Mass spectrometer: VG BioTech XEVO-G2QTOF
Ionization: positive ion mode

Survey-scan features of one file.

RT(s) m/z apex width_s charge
308 527.192 2.6e3 5 1
308 595.189 8.7e2 5 1
308 613.196 3.5e3 5 -
309 585.238 7.1e3 5 1
309 567.226 3.5e3 5 1
312 491.171 6.7e3 6 1
312 648.176 3.7e3 6 1
312 481.185 3.5e3 6 -
312 589.139 2.2e3 7 1
312 361.093 2.1e3 5 -
313 723.361 1.6e3 4 1
313 563.195 1.4e3 5 1
315 593.168 5.7e2 3 -
315 761.254 1.2e3 4 1
315 611.174 8.8e2 5 -
315 576.303 5.0e2 3 -
316 509.181 1.9e4 5 1
316 607.149 8.1e3 6 1
316 1018.350 4.5e2 8 -
318 818.286 6.0e2 4 -
321 591.155 1.8e4 5 1
321 609.166 5.0e3 4 1
321 465.193 1.0e3 6 -
321 493.187 2.4e3 6 -
321 483.205 1.3e3 6 -
322 511.197 3.8e3 5 1
323 484.214 5.6e2 4 -
324 650.192 5.4e2 5 -
326 111.020 1.1e3 11 -
326 565.211 3.6e3 5 1
328 112.017 4.4e2 6 -
329 569.242 2.6e3 5 1
329 509.182 2.3e3 5 1
329 551.230 1.7e3 5 -
330 639.197 1.4e3 4 -
330 570.242 7.7e2 2 1
331 549.216 2.0e3 4 1
331 531.204 1.1e3 4 -
333 433.237 5.3e2 5 -
334 625.160 7.4e3 5 1
334 545.204 2.8e3 5 1
334 666.193 7.6e2 5 1
335 527.192 1.4e4 5 1
335 1151.338 7.3e2 4 1
336 566.208 5.4e2 3 1
337 511.195 7.3e2 5 -
338 607.159 9.1e2 3 -
339 465.194 5.0e2 1 -
340 588.264 1.5e3 3 1
342 491.171 5.7e2 5 -
343 509.182 3.7e3 4 1
343 529.207 5.6e3 4 1
344 511.197 3.9e3 3 1
344 493.183 9.1e2 3 -
345 549.212 7.6e2 5 1
345 504.213 5.0e2 3 -
347 503.213 1.0e3 5 -
347 547.200 8.6e2 6 1
348 449.235 8.0e2 3 1
348 597.202 8.1e3 4 1
348 449.232 9.8e2 3 1
349 598.202 2.5e3 3 1
349 549.218 8.5e2 3 -
351 531.206 1.7e3 6 1
351 110.019 4.1e2 9 -
352 527.198 5.9e2 5 -
355 1139.365 9.6e2 5 1
355 749.140 4.2e2 7 1
356 609.164 2.8e4 6 1
356 483.201 1.2e4 6 1
356 511.196 3.9e3 6 1
356 563.195 6.6e2 7 -
357 747.129 5.9e2 7 -
357 469.257 4.3e2 4 -
361 569.243 1.1e4 5 1
361 551.231 2.8e3 5 1
361 417.243 1.1e3 5 -
361 563.189 7.9e2 8 1
361 435.252 7.7e2 5 -
363 509.181 2.2e4 5 1
363 491.171 6.5e3 5 1
363 572.249 1.5e3 4 -
363 1077.419 9.4e2 4 -
363 303.567 4.4e2 6 -
364 544.219 3.3e3 6 1
364 565.153 8.2e2 6 -
366 563.197 7.5e2 3 1
367 623.196 7.3e2 4 1
370 634.302 1.3e3 3 1
373 226.179 6.0e2 2 -
373 493.189 4.6e2 5 -
373 511.197 2.5e3 5 1
374 546.236 5.8e2 2 -
378 423.290 7.6e2 2 1
378 451.255 4.6e2 1 -
379 707.366 4.5e3 2 1
381 509.181 1.5e4 4 1
382 544.219 2.9e3 5 1
382 565.143 6.9e2 5 -
383 303.568 4.6e2 2 -
385 465.230 7.7e2 3 1
386 565.213 7.1e2 3 -
387 549.216 1.1e3 5 -
388 553.254 1.2e3 5 -
388 553.247 1.5e3 4 1
389 447.311 1.3e3 4 1
389 535.238 1.3e3 4 -
389 609.367 4.4e2 4 -
389 553.234 6.1e2 5 -
389 709.390 5.8e2 4 -
392 184.985 4.2e2 10 -
393 449.324 8.0e2 3 -
393 415.321 7.9e2 3 -
395 110.019 4.2e2 5 -
395 158.003 4.1e2 8 -
398 493.186 1.7e4 4 1
398 528.215 1.8e3 4 1
398 528.192 1.3e3 4 -
398 512.200 7.6e2 4 -
398 449.193 6.9e2 5 -
398 326.090 4.6e2 4 -
398 527.191 8.4e3 4 1
398 325.092 5.0e2 6 -
398 304.573 4.3e2 3 -
403 599.247 5.2e2 1 -
403 611.385 1.0e3 4 1
403 431.314 1.0e3 4 1
403 449.326 4.1e3 4 -
404 1139.547 1.4e3 3 -
404 598.239 1.2e3 4 2
404 187.059 4.7e2 5 -
404 205.071 4.7e2 4 1
404 599.233 6.6e2 3 2
405 598.739 6.7e2 5 2
405 597.237 4.2e2 3 -
409 110.020 4.3e2 3 -
410 565.223 4.6e2 2 -
411 519.206 9.7e2 4 1
411 565.207 9.5e2 3 -
411 421.238 4.8e2 3 -
412 586.229 8.7e2 4 -
413 509.176 1.5e3 2 1
414 509.183 6.7e2 1 -
414 184.987 4.2e2 4 -
415 228.197 4.7e2 6 -
416 533.221 3.4e3 5 1
422 158.003 4.5e2 3 -
423 405.276 5.3e2 3 1
423 539.253 4.1e2 1 -
423 184.985 4.8e2 3 -
427 471.280 4.9e2 3 -
432 139.987 4.7e2 2 -
437 184.985 6.0e2 9 -
440 184.983 5.2e2 3 -
441 230.247 7.4e2 3 -
443 184.986 5.1e2 15 -
445 177.057 5.1e2 1 -
448 177.054 3.1e3 4 1
448 149.023 2.9e3 4 1
450 449.233 1.1e3 3 -
456 139.987 4.6e2 11 -
459 209.059 1.1e3 5 -
461 184.986 5.5e2 13 -
463 172.169 4.6e2 4 -
464 325.089 1.2e3 4 2
464 528.218 5.7e2 5 -
464 511.197 2.6e4 4 1
464 528.225 7.8e2 4 1
464 549.157 5.6e2 3 1
465 493.186 1.4e3 4 1
465 326.088 6.6e2 4 2
465 304.579 4.7e2 4 -
465 552.221 4.6e2 4 -
471 511.203 4.6e2 1 1
471 158.961 5.1e2 12 -
472 158.959 5.4e2 4 -
476 194.117 4.3e2 4 -
484 90.505 4.2e2 5 -
487 129.127 6.1e2 3 -
489 184.985 6.7e2 13 -
494 186.981 4.0e2 3 -
495 184.984 4.8e2 3 -
497 158.963 4.8e2 2 -
497 158.962 4.1e2 7 -
499 111.116 6.1e2 4 -
500 184.986 7.5e2 8 -
507 139.992 4.6e2 4 -
514 184.983 6.0e2 3 -
520 90.505 5.1e2 5 -
520 279.232 4.3e2 9 -
523 90.505 5.4e2 4 -
527 111.521 4.9e2 2 -
531 111.521 4.7e2 6 -
535 90.506 6.7e2 8 -
535 111.523 4.3e2 1 -
539 184.984 8.4e2 12 -
542 184.987 6.5e2 2 -
544 184.986 9.0e2 5 -
546 284.331 9.7e2 4 -
548 90.504 4.1e2 3 -
549 520.340 4.7e2 3 -
551 141.982 4.1e2 7 -
555 90.506 6.0e2 4 -
563 113.016 4.3e2 3 -
575 141.983 4.5e2 5 -
577 186.981 4.2e2 11 -
577 354.411 7.2e2 3 -
578 354.408 9.3e2 1 -
581 90.507 7.3e2 4 -
581 354.412 5.6e2 3 -
583 255.230 4.1e2 9 -
586 186.983 4.1e2 9 -
587 90.508 4.6e2 2 -
589 140.995 4.1e2 7 -
589 255.231 4.8e2 11 -
591 90.506 5.9e2 4 -
597 186.981 5.9e2 3 -
597 112.518 4.9e2 2 -
600 90.509 4.1e2 2 -
603 113.017 5.2e2 5 -
606 111.521 6.4e2 5 -
606 186.980 5.1e2 9 -
607 149.023 1.4e3 6 1
607 223.989 4.6e2 2 -
609 184.985 1.1e3 68 -
609 283.259 4.5e2 5 -
610 186.980 5.6e2 4 -
613 90.509 4.4e2 3 -
614 139.987 1.0e3 39 -
616 223.988 5.5e2 6 -
617 112.519 4.2e2 3 -
618 283.263 8.2e2 11 -
619 141.983 5.5e2 6 -
620 186.982 4.7e2 7 -
625 223.988 4.2e2 6 -
628 90.506 7.8e2 4 -
629 301.214 4.9e2 3 -
630 283.262 7.0e2 8 -
630 173.133 4.4e2 3 -
630 255.208 4.6e2 1 -
630 90.503 4.5e2 1 -
631 223.992 4.2e2 3 -
636 186.982 4.5e2 16 -
636 90.507 6.4e2 2 -
638 223.991 4.4e2 2 -
640 223.987 5.1e2 11 -
644 90.506 8.1e2 16 -
644 112.018 2.4e3 98 -
644 284.910 4.5e2 4 -
645 184.985 1.2e3 4 1
645 111.020 5.7e3 144 -
645 283.261 5.9e2 3 -
645 141.984 4.2e2 2 -
649 255.230 5.4e2 3 -
652 255.227 5.2e2 4 -
654 297.239 6.9e2 5 -
654 598.629 1.7e3 5 -
654 702.539 4.9e2 7 -
655 377.325 1.3e3 7 -
656 267.268 5.5e3 8 1
656 482.404 9.3e2 10 -
656 658.513 6.1e2 4 -
656 333.300 4.9e2 8 -
656 626.662 1.5e3 4 1
656 279.230 5.4e2 8 -
657 614.478 4.6e2 9 -
657 283.263 3.5e3 11 1
658 526.433 7.8e2 5 -
659 421.352 6.8e2 8 -
659 149.023 6.4e2 16 -
660 391.290 5.0e2 10 1
660 438.386 4.2e2 5 -
661 777.246 1.5e3 4 -
661 794.251 1.4e3 5 1
661 693.181 5.8e2 5 -
661 711.207 4.5e2 4 -
663 338.342 7.0e3 5 1
663 85.076 1.8e3 111 -
663 281.248 1.3e3 16 -
663 207.157 5.0e2 13 -
664 149.930 2.9e3 111 -
665 147.931 3.5e3 111 -
665 256.263 3.1e3 3 1
665 171.149 7.3e2 37 -
666 354.410 5.3e2 53 -
668 282.280 5.6e3 4 -
668 188.957 3.8e3 111 -
668 190.957 3.5e3 111 -
668 282.222 7.9e2 4 1
670 79.021 5.8e2 19 -
670 142.097 4.1e2 14 -
672 271.275 3.7e3 3 1
672 628.507 4.1e2 4 -
673 101.071 3.4e3 35 -
673 171.152 6.5e2 2 -
673 281.250 4.9e2 5 -
675 207.161 4.9e2 15 -
678 338.342 4.5e3 5 1
678 384.348 1.5e3 7 -
678 235.179 4.3e2 16 -
680 236.144 4.4e2 14 -
680 130.159 6.4e2 46 -
681 236.963 4.2e2 9 -
681 234.967 4.4e2 7 -
682 104.107 4.5e2 11 -
683 124.084 4.1e2 7 -
689 281.295 1.1e3 7 -
689 284.295 7.4e2 4 -
690 279.158 7.4e2 4 -
691 391.284 6.1e3 4 -
691 149.023 2.1e3 4 1
691 429.240 1.6e3 7 1
691 167.034 7.5e2 7 -
691 336.326 7.4e2 3 -
693 809.540 1.8e3 12 1
693 853.566 1.4e3 13 1
693 897.592 1.1e3 11 -
693 832.627 6.3e2 6 1
695 656.530 7.5e2 8 1
695 789.620 4.6e2 7 -
695 171.147 4.2e2 8 -
696 501.354 6.6e2 12 -
697 721.492 2.3e3 6 1
697 677.460 2.2e3 9 1
697 633.434 1.9e3 9 -
697 765.511 1.7e3 11 1
697 545.384 1.3e3 6 1
697 568.480 9.0e2 4 -
697 612.511 8.8e2 7 1
697 480.427 6.1e2 5 -
697 508.460 4.3e2 5 -
697 744.569 4.2e2 9 -
697 678.473 4.1e2 10 -
698 590.409 5.4e2 7 -
698 744.594 5.1e2 4 -
698 634.450 4.1e2 8 -
699 545.374 6.1e2 10 -
699 524.452 4.8e2 8 -
699 809.551 1.4e3 6 -
699 234.965 4.2e2 9 -
700 721.485 1.3e3 5 -
703 245.115 5.7e2 13 -
705 419.318 9.9e2 7 -
709 419.313 5.1e2 4 -
709 289.139 4.6e2 13 -
710 637.409 4.9e2 6 -
711 245.114 8.6e2 15 1
712 354.410 4.9e2 6 -
715 338.342 1.8e4 4 1
715 321.316 5.1e2 4 -
719 236.962 4.5e2 8 -
720 926.628 4.4e2 7 -
720 793.541 1.2e3 8 -
720 881.595 9.1e2 9 1
720 794.556 5.2e2 9 1
721 749.521 9.9e2 6 -
721 684.554 4.4e2 2 -
721 969.651 4.2e2 4 -
722 705.499 1.0e3 3 1
722 925.619 6.3e2 8 -
722 354.409 5.6e2 10 -
722 838.577 5.5e2 5 -
722 750.510 5.3e2 5 -
722 617.437 5.0e2 3 1
722 925.634 4.8e2 3 -
722 728.582 4.2e2 10 1
723 705.490 9.5e2 3 1
723 573.416 6.1e2 7 -
723 881.582 5.1e2 7 -
724 750.521 4.4e2 6 -
724 661.459 6.4e2 6 -
725 837.582 4.1e2 6 -
726 171.149 5.6e2 38 -
729 465.333 9.6e2 8 -
730 427.378 7.7e2 8 -
730 245.113 6.2e2 6 -
731 245.117 6.8e2 3 -
733 289.141 5.1e2 25 -
733 354.411 5.0e2 5 -
734 234.962 4.6e2 11 -
736 354.406 5.1e2 9 -
737 207.158 5.6e2 5 -
737 171.148 4.6e2 25 -
738 245.114 7.2e2 25 -
739 254.154 5.6e2 33 -
739 130.161 4.1e2 4 -
742 236.142 5.1e2 5 1
747 354.411 4.6e2 7 -
748 207.158 4.3e2 16 -
748 234.962 5.2e2 4 -
754 354.408 5.3e2 6 -
756 144.982 2.9e3 8 1
756 102.128 3.1e3 9 -
756 153.139 1.1e3 9 -
756 254.152 5.3e2 3 -
756 182.191 4.0e2 9 -
757 130.159 8.9e2 10 -
757 236.142 5.0e2 12 -
757 112.087 4.1e2 8 -
760 245.116 5.4e2 8 -
